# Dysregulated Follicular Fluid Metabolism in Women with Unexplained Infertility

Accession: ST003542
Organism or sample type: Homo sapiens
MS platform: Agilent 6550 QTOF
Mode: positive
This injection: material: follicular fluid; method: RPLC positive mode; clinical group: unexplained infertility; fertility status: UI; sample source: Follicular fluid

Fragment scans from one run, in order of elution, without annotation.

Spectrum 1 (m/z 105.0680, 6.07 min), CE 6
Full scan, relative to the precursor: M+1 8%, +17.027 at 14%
mzs: [103.0530,105.0683]
intensities: [41,999]

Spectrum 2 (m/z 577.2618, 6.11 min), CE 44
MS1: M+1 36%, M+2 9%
mzs: [227.1040,309.1254,318.1048,319.1086,320.1245,332.1231,334.1317,335.1348,530.1897,534.2189,546.2167,548.2374,575.2429,577.2596]
intensities: [202,135,141,152,125,132,127,409,191,361,263,153,135,999]

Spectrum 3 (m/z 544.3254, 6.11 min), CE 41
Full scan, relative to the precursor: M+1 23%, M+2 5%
mzs: [101.0582,102.0901,111.0404,119.0437,127.0364,133.0837,145.9603,155.0684,167.0663,203.1088,233.0646,243.1186,308.0338,328.1206]
intensities: [477,323,999,472,390,473,587,709,366,411,645,780,369,355]

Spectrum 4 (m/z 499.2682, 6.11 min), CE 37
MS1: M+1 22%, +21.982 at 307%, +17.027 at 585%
mzs: [102.0897,105.0994,106.1092,109.0635,111.0409,125.0571,129.0523,137.0543,184.0708,310.1395,319.0900,321.1268,323.1096,441.1287]
intensities: [223,63,116,244,999,120,175,155,115,58,64,69,64,57]

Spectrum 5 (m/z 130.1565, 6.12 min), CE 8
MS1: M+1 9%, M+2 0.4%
mzs: [112.9639,130.1565]
intensities: [8,999]

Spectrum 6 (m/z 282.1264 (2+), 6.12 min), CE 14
mzs: [119.0471,159.0535,168.0698,185.1220,226.0897,227.1020,239.0680,244.0923,258.0950,273.6121,279.0905,282.1261,503.1783,504.1874]
intensities: [999,116,182,145,236,252,157,185,474,661,161,774,310,142]

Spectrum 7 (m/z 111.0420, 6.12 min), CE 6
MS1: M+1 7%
mzs: [110.9739,111.0414,111.0789,111.1024]
intensities: [10,999,38,6]

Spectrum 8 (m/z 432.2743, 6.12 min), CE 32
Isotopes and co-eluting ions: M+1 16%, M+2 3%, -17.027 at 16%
mzs: [102.0904,103.0368,105.0677,106.0704,115.0356,121.0620,122.0648,123.1149,129.0529,133.0828,159.0610,177.1071,216.1193,217.1214]
intensities: [253,93,762,87,319,270,72,289,71,999,225,94,431,69]

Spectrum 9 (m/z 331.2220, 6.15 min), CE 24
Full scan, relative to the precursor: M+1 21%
mzs: [105.0649,109.0629,123.0787,133.0973,145.0967,147.1138,159.1136,163.1108,173.1266,175.1080,187.1460,253.1877,271.2018,331.2183]
intensities: [50,999,70,67,46,54,45,60,57,48,54,78,51,92]

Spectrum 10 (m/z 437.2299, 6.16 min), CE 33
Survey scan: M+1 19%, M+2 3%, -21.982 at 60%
mzs: [109.0637,122.0287,122.0941,129.0351,139.1088,173.1285,175.1473,253.1864,308.1194,314.2151,435.2237,437.2295]
intensities: [17,19,14,5,14,14,6,6,9,16,9,999]

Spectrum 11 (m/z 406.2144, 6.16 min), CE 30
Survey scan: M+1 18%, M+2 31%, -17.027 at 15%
mzs: [105.0677,106.9470,107.0243,109.0188,109.0633,112.0441,121.0632,122.0648,133.0844,151.0488,195.0771,238.1055,329.2069,390.1280]
intensities: [267,158,999,158,153,120,176,101,241,335,165,229,106,112]

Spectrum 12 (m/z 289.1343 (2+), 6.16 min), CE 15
mzs: [127.1089,168.0710,212.0795,213.0887,214.0880,227.1016,229.1385,249.0795,273.6105,274.6214,289.1354,476.1495,534.2195,535.2228]
intensities: [241,72,107,116,91,101,152,69,162,118,999,67,307,118]

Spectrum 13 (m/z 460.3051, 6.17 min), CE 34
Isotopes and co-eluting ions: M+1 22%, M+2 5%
mzs: [102.0901,105.0673,107.0820,119.0828,120.0856,123.1161,133.0843,135.0784,156.0981,161.0925,205.0135,240.1355,296.0864,310.2217]
intensities: [179,159,175,999,229,240,553,317,128,139,159,142,303,143]

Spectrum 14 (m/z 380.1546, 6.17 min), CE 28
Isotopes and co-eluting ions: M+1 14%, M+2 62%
mzs: [106.9469,107.0239,108.9444,109.0635,130.0836,146.0570,150.9715,151.0487,162.0892,189.0472,199.0390,203.0392,244.1293,245.1369]
intensities: [345,999,90,67,78,44,35,565,45,75,38,92,71,36]

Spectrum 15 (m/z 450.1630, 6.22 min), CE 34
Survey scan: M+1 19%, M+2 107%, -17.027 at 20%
mzs: [105.0299,106.9470,107.9504,108.9437,119.0471,120.0494,129.0526,137.0585,150.9720,174.0730,177.0737,194.9917,285.1035,413.3115]
intensities: [33,999,26,84,537,62,26,34,97,44,39,35,30,25]

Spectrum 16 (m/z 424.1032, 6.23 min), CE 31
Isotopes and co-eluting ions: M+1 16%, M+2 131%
mzs: [102.0928,106.9470,107.0229,108.9445,112.0737,145.0614,150.9720,151.0486,194.9996,254.0278,273.1043,282.1239,322.0962,422.2331]
intensities: [21,999,108,23,18,18,51,24,17,18,17,29,19,24]

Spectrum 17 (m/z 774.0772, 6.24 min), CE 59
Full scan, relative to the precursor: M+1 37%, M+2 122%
mzs: [100.0792,227.1096,335.1324,337.1441,349.1487,350.1586,534.2226,546.2181,548.2332,560.2305,573.2318,575.2480,576.2457,577.2617]
intensities: [499,285,281,286,395,331,571,382,411,255,255,784,305,999]

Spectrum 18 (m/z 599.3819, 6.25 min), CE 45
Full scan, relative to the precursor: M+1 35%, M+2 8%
mzs: [102.0896,115.0365,123.1145,128.1048,133.0454,145.0463,159.0614,177.0719,184.1652,192.0978,202.1032,216.1180,298.1943,445.0682]
intensities: [999,63,216,93,19,18,71,19,19,25,75,157,29,17]

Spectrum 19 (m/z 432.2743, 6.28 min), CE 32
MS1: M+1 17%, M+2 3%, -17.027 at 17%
mzs: [105.0679,106.0697,106.9475,107.0831,119.0823,120.0872,122.0648,129.0504,133.0834,159.0620,176.0164,216.1205,235.1435,317.1348]
intensities: [999,181,177,134,184,81,184,241,774,387,86,152,125,136]

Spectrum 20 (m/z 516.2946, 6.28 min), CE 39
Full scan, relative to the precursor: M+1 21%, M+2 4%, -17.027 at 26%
mzs: [102.0901,103.0389,111.0401,113.0568,131.0670,133.0843,134.0866,155.0678,177.1012,275.0779,353.1892,354.1249,415.1748,477.3026]
intensities: [143,154,393,280,162,999,104,251,118,142,98,113,185,101]

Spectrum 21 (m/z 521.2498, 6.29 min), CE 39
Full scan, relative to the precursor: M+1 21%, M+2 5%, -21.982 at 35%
mzs: [102.0900,111.0406,196.8488,213.0849,265.2785,298.1005,324.1057,357.1796,358.1794,358.2862,369.1721,491.1353,501.1579,521.2499]
intensities: [16,13,8,16,15,21,12,16,20,16,11,32,26,999]

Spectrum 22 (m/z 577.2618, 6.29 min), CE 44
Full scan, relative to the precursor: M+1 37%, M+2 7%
mzs: [294.1059,319.1066,320.1198,332.1201,334.1306,335.1337,349.1464,520.2034,530.1898,531.2009,534.2158,546.2186,575.2426,577.2585]
intensities: [213,214,433,276,322,599,285,214,328,340,501,486,157,999]

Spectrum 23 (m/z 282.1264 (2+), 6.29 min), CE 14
mzs: [119.0463,135.0784,166.5634,168.0699,211.0713,225.0858,227.5838,240.2371,258.0904,265.5942,273.6108,282.1257,320.1195,504.1719]
intensities: [683,151,129,382,257,260,165,139,369,130,572,999,228,165]

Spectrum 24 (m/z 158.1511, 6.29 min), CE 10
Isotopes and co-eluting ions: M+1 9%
mzs: [102.0893,103.0919,115.0531,116.1021,117.0534,117.0686,119.0285,130.0741,132.0764,144.0897,158.1507]
intensities: [317,20,12,7,11,14,8,18,6,6,999]

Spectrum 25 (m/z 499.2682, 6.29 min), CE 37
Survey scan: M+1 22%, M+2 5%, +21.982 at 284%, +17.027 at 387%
mzs: [102.0880,105.0999,111.0407,113.0545,114.0884,125.0568,157.0836,184.1606,208.1772,247.0710,268.0953,322.2426,435.3256,453.3393]
intensities: [647,343,607,369,999,236,345,223,241,324,251,671,555,456]

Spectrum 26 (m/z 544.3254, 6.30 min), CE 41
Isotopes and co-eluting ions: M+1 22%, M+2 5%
mzs: [125.0582,183.9766,199.0943,247.0023,247.9947,249.9926,293.9838,294.9829,295.9794,300.0846,311.9755,328.9708,483.1639,498.6941]
intensities: [102,102,71,100,753,245,999,112,715,76,97,96,70,78]

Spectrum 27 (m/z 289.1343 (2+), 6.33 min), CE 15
mzs: [146.0508,167.0635,175.0768,176.0432,200.0727,211.0717,216.5767,229.1418,258.0929,274.6197,289.1353,503.1749,534.2220,535.2202]
intensities: [108,130,109,104,125,167,112,114,182,132,999,95,375,151]

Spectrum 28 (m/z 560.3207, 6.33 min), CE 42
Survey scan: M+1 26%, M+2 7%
mzs: [109.0635,111.0417,112.0454,113.0565,125.0574,127.0709,129.0510,131.0676,133.0835,137.0549,146.1121,155.0685,174.0823,177.1068]
intensities: [105,999,71,80,252,97,197,211,496,129,104,512,65,125]

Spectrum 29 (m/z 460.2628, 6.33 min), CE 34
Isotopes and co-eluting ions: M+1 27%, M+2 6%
mzs: [100.0455,102.0831,107.0835,111.0408,119.0831,120.0876,129.0530,133.0848,135.0779,136.0801,145.0992,278.1371,296.0876,360.1809]
intensities: [28,33,208,22,999,113,31,21,300,106,21,31,39,21]

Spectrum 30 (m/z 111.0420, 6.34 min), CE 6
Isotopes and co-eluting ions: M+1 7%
mzs: [111.0410,111.0773]
intensities: [999,41]

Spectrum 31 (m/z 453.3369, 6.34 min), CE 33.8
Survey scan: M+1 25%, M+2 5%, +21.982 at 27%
mzs: [100.1089,108.9444,113.1052,114.0893,209.1607,210.1613,226.1876,227.1699,228.1566,322.2440,323.2435,435.3235,436.3315,453.3350]
intensities: [243,222,320,999,970,115,275,169,277,322,90,206,101,328]

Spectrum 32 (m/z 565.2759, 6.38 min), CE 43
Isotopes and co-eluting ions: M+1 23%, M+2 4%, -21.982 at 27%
mzs: [119.0825,227.1009,239.1008,291.0940,306.1070,318.1089,320.1235,321.1156,323.1334,518.1808,534.2137,546.2172,563.2445,565.2757]
intensities: [12,17,12,13,16,14,20,10,12,16,22,11,25,999]

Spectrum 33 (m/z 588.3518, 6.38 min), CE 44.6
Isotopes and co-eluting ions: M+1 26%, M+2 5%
mzs: [102.0898,105.0672,111.0375,123.1133,129.0506,133.0809,155.0681,220.0631,285.1561,294.1074,333.1213,347.1349,368.2560,525.1946]
intensities: [321,507,540,211,810,999,335,387,329,805,648,359,201,285]

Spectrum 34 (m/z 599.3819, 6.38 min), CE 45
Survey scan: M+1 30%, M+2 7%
mzs: [102.0895,103.0919,115.0358,123.1142,128.1055,159.0612,166.1553,170.0793,184.1653,192.0991,202.1024,216.1196,227.1378,298.1957]
intensities: [999,102,92,381,103,100,121,71,155,136,172,227,66,120]

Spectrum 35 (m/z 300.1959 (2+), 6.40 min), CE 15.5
mzs: [102.0890,123.1143,128.1021,143.0884,159.0630,176.0882,193.1349,202.1033,216.1192,236.0780,284.0993,300.1989,302.1884,416.2214]
intensities: [999,859,155,252,165,121,261,275,542,87,121,181,197,117]

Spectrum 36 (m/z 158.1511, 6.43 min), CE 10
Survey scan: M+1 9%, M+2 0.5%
mzs: [101.0892,102.0899,103.0919,113.9848,117.0648,128.0579,130.0757,131.0825,141.0691,158.1513]
intensities: [6,342,20,7,15,11,10,7,10,999]

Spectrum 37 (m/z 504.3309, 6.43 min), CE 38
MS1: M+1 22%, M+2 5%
mzs: [111.0400,123.1136,133.0816,162.0716,167.0778,177.1154,209.1152,237.1070,332.2252,340.1046,370.1699,371.1286,384.1575,418.1250]
intensities: [165,108,999,136,110,146,189,132,123,157,109,126,142,116]

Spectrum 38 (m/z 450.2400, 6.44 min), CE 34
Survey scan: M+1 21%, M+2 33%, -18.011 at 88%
mzs: [106.9475,107.0232,107.0836,109.0201,119.0467,133.0844,152.0518,169.0440,199.1056,203.0983,289.2110,319.1591,342.1115,368.1959]
intensities: [105,999,137,183,373,166,96,102,87,100,91,107,86,108]

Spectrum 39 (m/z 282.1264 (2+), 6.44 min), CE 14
mzs: [107.0829,111.0412,119.0465,135.0790,147.0613,213.0860,235.1265,239.0686,258.0943,273.6150,274.1123,282.1264,307.1107,503.1769]
intensities: [318,235,999,479,330,258,213,272,326,964,682,627,219,497]

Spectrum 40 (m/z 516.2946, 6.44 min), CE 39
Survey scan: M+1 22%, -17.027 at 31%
mzs: [107.0809,108.9435,111.0414,112.0441,125.0569,127.0362,129.0520,133.0802,215.1237,222.9264,287.1948,325.1505,369.1703,415.1678]
intensities: [450,421,999,454,749,416,549,484,411,477,477,433,577,426]

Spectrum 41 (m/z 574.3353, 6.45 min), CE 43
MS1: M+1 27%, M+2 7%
mzs: [100.9461,103.0954,111.0416,125.0569,133.0838,137.0556,202.0800,233.0594,294.0800,347.1413,369.1712,428.1188,513.1490,543.1844]
intensities: [639,447,999,832,920,528,429,490,755,368,369,369,441,452]

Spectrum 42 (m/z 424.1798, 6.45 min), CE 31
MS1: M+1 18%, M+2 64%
mzs: [106.9466,107.0235,108.0264,109.0167,115.0841,119.0474,151.0484,195.0745,196.0726,227.1167,277.1563,285.1745,291.1628,351.1490]
intensities: [268,999,35,42,46,77,268,60,41,55,52,34,50,53]

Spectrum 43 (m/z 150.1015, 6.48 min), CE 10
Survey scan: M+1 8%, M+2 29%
mzs: [110.0075,110.0586,111.0042,121.0255,122.0723,123.0437,123.0755,124.0650,135.0956,150.1014]
intensities: [11,7,18,13,26,13,8,16,14,999]

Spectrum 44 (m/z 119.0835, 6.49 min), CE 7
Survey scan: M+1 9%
mzs: [103.0514,104.0598,105.0563,115.0518,117.0675,119.0835]
intensities: [79,57,20,9,100,999]

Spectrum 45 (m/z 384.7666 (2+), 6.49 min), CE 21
mzs: [102.0898,103.0930,123.1150,138.0519,153.0784,193.1338,202.1027,234.6733,284.1805,334.7206,384.7655,402.2081,585.3666,586.3675]
intensities: [999,42,132,123,53,78,156,43,55,73,54,48,120,62]

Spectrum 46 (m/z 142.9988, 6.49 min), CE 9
mzs: [100.9535,101.9557,103.0512,105.0673,116.0556,117.0685,127.0510,128.0602,129.0659,130.0757,141.0665]
intensities: [247,234,460,559,97,559,300,666,999,263,49]

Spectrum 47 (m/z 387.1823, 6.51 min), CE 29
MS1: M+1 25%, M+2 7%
mzs: [101.0574,102.0895,103.0919,105.0678,106.0699,109.0627,109.0999,119.0476,123.1139,175.0114,176.0161,222.1071,231.0733,331.1239]
intensities: [70,274,64,999,71,171,47,56,75,604,62,235,65,102]

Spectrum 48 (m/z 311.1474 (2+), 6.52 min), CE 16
mzs: [188.0795,209.1138,237.1079,273.6140,282.1264,289.1334,289.6356,295.0803,311.1470,518.1857,534.1801,534.2201,564.2315,565.2343]
intensities: [161,365,190,327,482,332,169,240,939,165,214,166,999,163]

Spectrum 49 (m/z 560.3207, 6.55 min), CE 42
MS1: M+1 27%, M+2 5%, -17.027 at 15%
mzs: [111.0420,113.0567,117.0878,122.0524,125.0571,127.0384,127.0709,129.0549,133.0832,151.0957,155.0612,173.0757,199.0894,310.1241]
intensities: [908,362,403,349,575,150,254,156,999,157,248,267,129,142]

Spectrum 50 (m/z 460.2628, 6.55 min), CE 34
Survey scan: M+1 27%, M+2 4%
mzs: [107.0835,108.0884,111.0411,119.0835,120.0874,129.0519,130.0519,133.0597,133.0840,135.0782,136.0817]
intensities: [165,14,43,999,89,28,14,12,16,301,26]

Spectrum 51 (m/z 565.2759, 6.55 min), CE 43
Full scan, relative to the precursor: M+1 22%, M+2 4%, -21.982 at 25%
mzs: [225.0843,277.0774,280.0865,305.0879,318.1209,321.1207,355.1093,372.1425,444.1475,533.2133,534.2134,563.2443,563.3183,565.2763]
intensities: [14,16,27,14,14,24,15,16,14,14,19,32,21,999]

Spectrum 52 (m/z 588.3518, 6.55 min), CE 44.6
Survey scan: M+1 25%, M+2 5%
mzs: [111.0403,123.1150,133.0890,155.0684,157.0828,195.1170,203.1035,308.7553,333.1154,386.2831]
intensities: [873,999,491,488,405,689,405,598,906,719]

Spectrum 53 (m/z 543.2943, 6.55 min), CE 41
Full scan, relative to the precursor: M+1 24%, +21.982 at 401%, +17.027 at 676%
mzs: [111.0415,123.1171,125.0568,133.0828,133.0961,173.9374,175.0920,191.9494,201.1107,217.0874,248.0041,293.9796,294.9844,439.2727]
intensities: [999,484,367,371,658,445,329,361,332,808,368,509,336,344]

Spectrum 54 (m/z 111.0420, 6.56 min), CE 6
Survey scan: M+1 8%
mzs: [111.0418,111.0769,111.2529]
intensities: [999,69,11]

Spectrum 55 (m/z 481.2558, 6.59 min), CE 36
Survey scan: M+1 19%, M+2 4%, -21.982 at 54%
mzs: [123.1133,142.0320,157.0961,173.1261,190.0280,227.1633,232.0711,276.0667,277.0414,295.0511,317.1546,419.2152,479.2701,481.2550]
intensities: [17,14,37,46,112,20,20,14,14,52,45,26,40,999]

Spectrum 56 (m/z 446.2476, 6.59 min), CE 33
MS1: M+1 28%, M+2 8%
mzs: [107.0837,108.0875,111.0413,119.0832,120.0868,121.0969,129.0496,133.0627,135.0779,136.0805,147.0644,157.1035,175.0137,284.0830]
intensities: [317,29,80,999,230,30,37,51,549,49,31,27,48,28]

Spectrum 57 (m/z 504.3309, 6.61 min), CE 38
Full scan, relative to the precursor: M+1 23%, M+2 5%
mzs: [103.0359,103.0743,114.0883,119.0828,133.0829,133.0964,177.1167,184.0802,276.0500,331.1659,353.1372,386.1429,405.1038,409.0807]
intensities: [218,148,219,999,322,209,207,253,157,148,186,189,181,162]

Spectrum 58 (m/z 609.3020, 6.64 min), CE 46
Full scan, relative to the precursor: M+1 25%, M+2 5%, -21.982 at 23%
mzs: [110.0666,113.0565,115.0752,144.0627,167.0619,352.1337,518.1629,565.2624,609.3013]
intensities: [14,9,9,8,11,6,7,7,999]

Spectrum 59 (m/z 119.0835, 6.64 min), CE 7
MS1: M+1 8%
mzs: [103.0530,104.0596,117.0671,119.0836]
intensities: [18,97,48,999]

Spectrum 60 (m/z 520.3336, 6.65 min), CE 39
mzs: [102.0885,104.1047,111.0619,114.0591,115.0550,117.0911,119.0040,119.0822,133.0837,144.0773,177.1075,192.0986,199.1380,371.1292]
intensities: [154,130,43,69,49,53,58,190,999,66,44,48,50,47]

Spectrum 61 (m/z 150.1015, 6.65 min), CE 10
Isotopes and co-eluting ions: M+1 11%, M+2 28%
mzs: [100.1086,100.9567,101.1175,107.0824,109.0601,109.1004,119.0284,121.0261,121.0585,122.0690,123.1133,125.0676,134.1313,150.1017]
intensities: [14,29,59,17,13,10,14,47,18,72,38,9,14,999]

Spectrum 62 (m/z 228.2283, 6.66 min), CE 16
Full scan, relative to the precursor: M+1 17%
mzs: [101.0554,101.9740,102.0886,110.9887,111.1137,112.9676,114.0128,125.1301,128.0220,129.9895,159.1176,181.0359,184.1743,228.2283]
intensities: [30,20,44,24,117,53,21,44,61,41,30,20,24,999]

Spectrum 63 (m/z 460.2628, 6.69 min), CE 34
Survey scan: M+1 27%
mzs: [103.0384,107.0835,111.0415,119.0834,119.1235,120.0858,129.0523,133.0639,135.0774,136.0818,158.8988]
intensities: [20,185,54,999,13,105,27,11,350,26,14]

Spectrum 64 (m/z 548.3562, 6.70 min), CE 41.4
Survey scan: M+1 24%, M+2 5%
mzs: [103.0717,114.0882,117.0496,119.0817,124.9979,133.0836,159.0797,195.0938,233.0452,275.0614,282.0655,448.0607,501.3802,546.1752]
intensities: [680,193,96,91,166,999,452,406,390,148,301,103,123,147]

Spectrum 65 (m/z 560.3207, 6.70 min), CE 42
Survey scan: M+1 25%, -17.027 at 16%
mzs: [108.9435,111.0430,113.0572,117.0540,117.0873,133.0596,133.0834,134.0860,137.0580,148.1094,155.0664,195.1204,215.1266,340.1517]
intensities: [296,695,191,463,350,200,828,226,999,502,357,231,617,210]

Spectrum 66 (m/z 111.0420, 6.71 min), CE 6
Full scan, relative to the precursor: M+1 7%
mzs: [110.0552,111.0420,111.0781]
intensities: [6,999,82]

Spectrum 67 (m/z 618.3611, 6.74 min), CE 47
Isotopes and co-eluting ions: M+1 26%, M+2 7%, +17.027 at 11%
mzs: [104.0144,111.0412,113.0606,120.0535,125.0563,133.0816,145.0484,159.0577,177.1091,264.1456,287.1358,287.1953,297.0396,383.1195]
intensities: [594,999,931,283,870,660,428,503,383,245,666,490,491,557]

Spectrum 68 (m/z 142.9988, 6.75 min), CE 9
mzs: [100.9533,101.0196,103.0527,103.0919,104.0553,115.0502,124.0378,128.0587,141.0725,143.0011]
intensities: [53,54,999,28,185,411,131,464,182,159]

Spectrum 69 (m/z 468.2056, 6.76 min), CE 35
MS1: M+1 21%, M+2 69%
mzs: [106.9463,107.0242,108.0261,114.0871,118.9107,141.0385,150.9762,151.0486,202.1021,235.0742,243.0965,409.1696,417.0859,423.1500]
intensities: [362,999,171,108,137,130,98,205,168,106,116,141,121,116]

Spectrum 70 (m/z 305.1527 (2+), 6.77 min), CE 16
mzs: [104.0670,111.0426,143.0826,152.0463,168.0691,182.5666,185.1268,287.6078,303.1273,305.1523,433.1960,434.2010,477.2205,521.2477]
intensities: [550,439,370,378,636,345,361,393,408,744,484,496,642,999]

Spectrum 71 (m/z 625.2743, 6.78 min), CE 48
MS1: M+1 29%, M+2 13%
mzs: [103.0366,105.0421,105.0673,125.0376,189.0373,221.0549,233.0657,239.1025,296.8056,330.0903,426.6815,428.2480,518.1478,575.2080]
intensities: [999,446,378,425,764,391,353,398,337,302,258,295,301,378]

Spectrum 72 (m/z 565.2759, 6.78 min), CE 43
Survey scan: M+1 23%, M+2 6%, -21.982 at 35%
mzs: [114.0597,115.0543,119.0829,227.1017,295.1106,305.1247,306.1067,321.1169,323.1349,335.1279,503.1726,532.2036,563.2472,565.2744]
intensities: [180,398,382,96,97,130,135,110,114,98,104,128,138,999]

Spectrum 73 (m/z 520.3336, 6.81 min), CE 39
mzs: [117.0873,119.0819,120.0871,133.0843,177.0907,177.1120,184.0743,281.1012,317.8973,502.1894]
intensities: [64,82,133,999,47,145,205,62,145,72]

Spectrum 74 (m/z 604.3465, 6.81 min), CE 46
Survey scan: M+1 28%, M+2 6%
mzs: [111.0411,113.0574,129.0492,131.0713,133.0848,138.1671,151.0729,155.0659,173.0756,177.1071,195.1180,343.0719,419.2259,475.2581]
intensities: [999,274,72,67,274,50,136,188,87,95,17,62,17,49]

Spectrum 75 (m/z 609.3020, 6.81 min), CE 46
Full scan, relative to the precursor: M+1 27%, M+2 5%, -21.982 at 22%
mzs: [133.0838,173.0382,327.2217,365.1538,402.1262,533.6888,534.1797,575.2338,607.2805,609.3016]
intensities: [14,17,9,10,10,17,8,19,10,999]

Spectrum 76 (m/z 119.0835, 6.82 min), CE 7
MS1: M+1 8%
mzs: [103.0535,117.0696,119.0827]
intensities: [28,20,999]

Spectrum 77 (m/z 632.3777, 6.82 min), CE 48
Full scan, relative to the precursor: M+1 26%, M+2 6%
mzs: [103.0949,109.0606,111.0403,115.0720,127.0825]
intensities: [551,116,549,295,999]

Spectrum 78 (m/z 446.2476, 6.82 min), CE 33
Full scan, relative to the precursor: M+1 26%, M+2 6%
mzs: [107.0836,111.0400,119.0831,120.0871,131.0311,133.0647,135.0771,149.1296,168.0684,173.1255,176.1397,223.1452,282.1349,331.2140]
intensities: [244,22,999,53,19,47,397,28,22,19,18,29,17,18]

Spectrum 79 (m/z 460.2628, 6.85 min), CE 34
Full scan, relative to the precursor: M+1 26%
mzs: [103.0362,107.0838,108.0853,111.0415,112.0441,115.0538,119.0834,119.1462,120.0861,129.0511,135.0778,136.0814,145.0952,157.0979]
intensities: [12,140,15,12,21,18,999,10,105,45,439,20,13,21]

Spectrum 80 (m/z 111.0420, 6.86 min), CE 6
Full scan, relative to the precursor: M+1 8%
mzs: [111.0180,111.0420,111.0802]
intensities: [18,999,37]

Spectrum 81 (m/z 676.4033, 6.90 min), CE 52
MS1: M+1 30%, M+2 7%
mzs: [101.0572,111.0434,125.0570,133.0841,155.0687,231.1542,260.2516,287.1458,477.8911,516.1503,617.5826]
intensities: [692,831,740,562,274,228,999,87,99,522,99]

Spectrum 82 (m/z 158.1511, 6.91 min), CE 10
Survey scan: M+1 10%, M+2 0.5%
mzs: [102.0896,103.0918,105.0709,114.9792,116.0593,118.0535,119.0208,119.0818,123.0392,129.0667,131.0499,142.0750,144.0915,158.1508]
intensities: [383,35,29,19,32,29,32,19,18,39,23,77,26,999]

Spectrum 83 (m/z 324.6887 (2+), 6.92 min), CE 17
mzs: [111.0417,122.0640,131.0692,133.0841,144.0743,155.0685,175.0928,237.1102,267.1259,309.0948,310.0985,311.0744,311.1096,455.2463]
intensities: [726,297,146,999,378,216,243,131,122,296,151,136,678,123]

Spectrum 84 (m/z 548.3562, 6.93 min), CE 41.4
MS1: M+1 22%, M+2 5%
mzs: [117.0882,119.0475,119.0823,124.9907,133.0827,167.0664,184.0700,185.0067,209.0935,239.0679,291.1815,296.1267,330.9760,411.1540]
intensities: [427,148,327,235,999,121,145,182,285,132,121,128,120,130]

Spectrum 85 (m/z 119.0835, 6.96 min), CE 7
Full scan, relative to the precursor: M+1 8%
mzs: [103.0565,104.0595,117.0659,119.0831]
intensities: [11,30,74,999]

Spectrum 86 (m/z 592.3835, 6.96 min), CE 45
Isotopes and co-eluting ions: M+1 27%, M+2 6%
mzs: [115.0548,115.0761,117.0873,176.0707,333.1198,334.1174,343.1557,538.1242,590.2655]
intensities: [881,119,146,526,775,274,324,999,212]

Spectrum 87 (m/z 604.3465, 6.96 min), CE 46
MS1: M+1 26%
mzs: [102.0895,109.0637,111.0418,113.0570,127.0716,131.0676,133.0830,137.0558,147.0224,150.9718,155.0676,287.1475,347.1610,572.1812]
intensities: [418,417,999,690,307,48,492,320,165,311,867,273,167,114]

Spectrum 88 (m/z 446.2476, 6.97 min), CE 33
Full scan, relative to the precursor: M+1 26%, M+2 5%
mzs: [103.0929,105.0318,107.0833,111.0437,119.0833,120.0876,129.0553,133.0600,135.0779,136.0792,144.9395,151.0711,157.0967,181.0451]
intensities: [19,34,118,27,999,68,34,23,470,40,21,25,27,18]

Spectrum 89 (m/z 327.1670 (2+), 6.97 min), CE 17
mzs: [111.0418,133.0846,197.1080,283.0896,303.1444,305.1502,311.0751,311.1102,312.1102,347.1613,477.2215,521.2476,522.2555,565.2740]
intensities: [393,511,223,430,282,208,233,999,285,247,572,721,267,831]

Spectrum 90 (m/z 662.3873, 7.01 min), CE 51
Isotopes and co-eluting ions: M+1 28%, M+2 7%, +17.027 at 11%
mzs: [100.9884,111.0411,133.0829,188.8167,244.9461,265.1030,314.2196,366.7090,373.2277,390.1528,410.8362,435.1511,519.1915,614.1601]
intensities: [999,973,800,521,621,883,211,536,279,212,231,201,214,221]

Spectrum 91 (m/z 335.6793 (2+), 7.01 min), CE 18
mzs: [111.0404,133.0826,134.0872,151.0934,189.0381,260.1036,303.1381,313.1381,433.1996,477.2207,478.2268,521.2500,565.2762,653.3248]
intensities: [209,554,336,243,238,209,253,444,214,607,253,798,390,999]
